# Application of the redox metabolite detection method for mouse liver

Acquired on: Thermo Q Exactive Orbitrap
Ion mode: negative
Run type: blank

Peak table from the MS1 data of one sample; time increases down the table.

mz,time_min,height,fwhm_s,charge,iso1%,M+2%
214.189,5.39,2.3e4,21,-,-,-
514.284,5.39,2.3e4,4,-,-,-
207.103,5.39,1.8e4,6,-,-,-
334.896,5.39,1.7e4,5,-,-,-
93.018,5.41,3.3e4,98,-,-,-
153.992,5.41,2.1e4,51,-,-,-
186.158,5.41,1.8e4,29,-,-,-
206.163,5.44,2.4e4,21,-,-,-
138.056,5.44,2.1e4,15,-,-,-
292.891,5.44,1.9e4,6,-,-,-
195.139,5.44,1.6e4,8,-,-,-
130.993,5.46,2.1e4,36,-,-,-
227.129,5.46,2.0e4,7,-,-,-
169.135,5.46,1.9e4,9,-,-,-
251.096,5.46,1.8e4,5,-,-,-
214.833,5.49,2.6e4,60,-,-,-
259.921,5.49,2.2e4,6,-,-,-
168.030,5.49,2.1e4,29,-,-,-
207.103,5.49,1.7e4,6,-,-,-
116.035,5.49,1.6e4,9,-,-,-
112.999,5.49,1.6e4,6,-,-,-
183.139,5.51,2.5e4,14,-,-,-
128.997,5.51,2.1e4,30,-,-,-
466.988,5.51,1.9e4,8,-,-,-
153.056,5.51,1.6e4,11,-,-,-
192.103,5.54,2.1e4,72,-,-,-
139.040,5.54,1.8e4,15,-,-,-
165.056,5.54,1.8e4,17,-,-,-
313.931,5.56,3.7e4,31,-,-,-
122.036,5.56,2.0e4,24,-,-,-
139.015,5.56,1.8e4,8,-,-,-
366.940,5.56,1.8e4,12,-,-,-
490.411,5.56,1.7e4,12,-,-,-
235.954,5.59,3.4e4,14,-,-,-
156.955,5.59,2.4e4,15,-,-,-
221.155,5.59,2.3e4,22,-,-,-
124.040,5.59,2.0e4,35,-,-,-
164.035,5.59,1.6e4,6,-,-,-
236.105,5.61,1.7e4,14,-,-,-
136.863,5.61,2.8e4,30,-,-,-
